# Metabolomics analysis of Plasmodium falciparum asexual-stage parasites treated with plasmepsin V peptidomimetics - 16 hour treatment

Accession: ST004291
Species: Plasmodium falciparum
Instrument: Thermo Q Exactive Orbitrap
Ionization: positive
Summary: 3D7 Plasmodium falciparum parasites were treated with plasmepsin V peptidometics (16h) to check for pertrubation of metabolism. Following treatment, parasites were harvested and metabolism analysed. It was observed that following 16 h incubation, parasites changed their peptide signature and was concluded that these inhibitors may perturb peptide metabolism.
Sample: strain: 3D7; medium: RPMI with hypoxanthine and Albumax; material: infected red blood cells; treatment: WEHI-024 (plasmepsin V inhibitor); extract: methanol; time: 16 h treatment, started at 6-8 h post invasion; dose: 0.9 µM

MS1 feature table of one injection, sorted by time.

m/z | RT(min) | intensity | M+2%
667.913 | 10.09 | 1.2e5 | -
625.922 | 10.09 | 9.1e4 | -
804.876 | 10.09 | 8.9e4 | -
417.939 | 10.09 | 7.8e4 | -
842.339 | 10.09 | 3.6e4 | -
614.180 | 10.10 | 2.4e5 | -
702.980 | 10.10 | 1.3e5 | -
470.923 | 10.10 | 8.1e4 | -
619.183 | 10.10 | 6.9e4 | -
190.107 | 10.10 | 3.9e4 | -
638.158 | 10.10 | 3.6e4 | -
250.118 | 10.12 | 1.2e5 | -
245.186 | 10.12 | 9.0e4 | -
192.138 | 10.13 | 1.5e5 | -
222.112 | 10.13 | 8.2e4 | -
285.065 | 10.13 | 7.3e4 | -
104.070 | 10.15 | 1.5e5 | -
239.159 | 10.15 | 1.1e5 | -
212.057 | 10.15 | 8.4e4 | -
215.094 | 10.15 | 8.4e4 | -
302.564 | 10.15 | 4.0e4 | -
86.096 | 10.16 | 2.8e5 | -
239.126 | 10.18 | 2.5e5 | -
640.979 | 10.18 | 7.5e4 | -
618.996 | 10.18 | 6.4e4 | -
299.138 | 10.18 | 4.0e4 | -
152.032 | 10.20 | 2.0e5 | -
349.766 | 10.20 | 1.4e5 | -
212.116 | 10.20 | 1.1e5 | -
247.092 | 10.20 | 1.1e5 | -
85.028 | 10.20 | 8.5e4 | -
892.922 | 10.20 | 7.9e4 | -
636.912 | 10.21 | 6.7e4 | -
745.218 | 10.23 | 1.8e5 | -
464.334 | 10.23 | 4.3e4 | -
88.075 | 10.24 | 1.1e5 | -
352.252 | 10.26 | 1.5e5 | -
212.074 | 10.26 | 1.3e5 | -
216.058 | 10.26 | 8.2e4 | -
100.112 | 10.27 | 1.5e5 | -
747.270 | 10.27 | 1.4e5 | -
813.681 | 10.27 | 1.2e5 | -
390.130 | 10.27 | 1.1e5 | -
762.884 | 10.27 | 5.2e4 | -
440.250 | 10.29 | 1.8e5 | -
151.096 | 10.29 | 8.5e4 | -
204.143 | 10.31 | 2.2e5 | -
331.755 | 10.31 | 1.7e5 | -
234.133 | 10.32 | 2.5e5 | -
462.348 | 10.32 | 1.2e5 | -
473.015 | 10.34 | 1.4e5 | -
372.196 | 10.34 | 1.1e5 | -
235.080 | 10.35 | 2.2e5 | -
292.096 | 10.35 | 1.3e5 | -
186.123 | 10.35 | 1.2e5 | -
131.117 | 10.35 | 1.2e5 | -
146.980 | 10.37 | 1.3e5 | -
391.284 | 10.40 | 2.6e5 | -
264.087 | 10.40 | 1.8e5 | -
261.142 | 10.41 | 1.7e5 | -
179.106 | 10.43 | 2.4e5 | -
452.191 | 10.43 | 1.1e5 | -
263.095 | 10.45 | 2.1e5 | -
451.034 | 10.45 | 1.3e5 | -
298.154 | 10.46 | 2.4e5 | -
748.275 | 10.46 | 2.2e5 | -
854.273 | 10.46 | 9.3e4 | -
279.098 | 10.48 | 2.1e5 | -
340.237 | 10.48 | 1.5e5 | -
132.097 | 10.48 | 1.0e5 | -
629.225 | 10.51 | 2.7e5 | -
510.178 | 10.51 | 2.5e5 | -
499.687 | 10.51 | 2.2e5 | -
478.243 | 10.51 | 1.3e5 | -
221.095 | 10.51 | 1.2e5 | -
113.107 | 10.51 | 1.1e5 | -
711.112 | 10.51 | 1.0e5 | -
119.299 | 10.51 | 7.7e4 | -
261.059 | 10.52 | 2.8e5 | -
88.076 | 10.52 | 2.8e5 | -
299.137 | 10.52 | 2.5e5 | -
285.065 | 10.52 | 2.3e5 | -
186.112 | 10.54 | 2.4e5 | -
627.131 | 10.55 | 2.8e5 | -
473.015 | 10.55 | 2.0e5 | -
710.272 | 10.55 | 1.9e5 | -
565.131 | 10.55 | 1.7e5 | -
649.113 | 10.55 | 1.0e5 | -
411.015 | 10.61 | 1.5e5 | -
622.438 | 10.61 | 1.0e5 | -
291.069 | 10.61 | 7.7e4 | -
755.958 | 10.63 | 1.3e5 | -
618.996 | 10.63 | 1.3e5 | -
239.154 | 10.65 | 2.8e5 | -
343.306 | 10.65 | 1.1e5 | -
640.976 | 10.65 | 1.0e5 | -
451.007 | 10.65 | 9.0e4 | -
236.073 | 10.66 | 1.2e5 | -
362.241 | 10.66 | 1.2e5 | -
600.961 | 10.66 | 9.1e4 | -
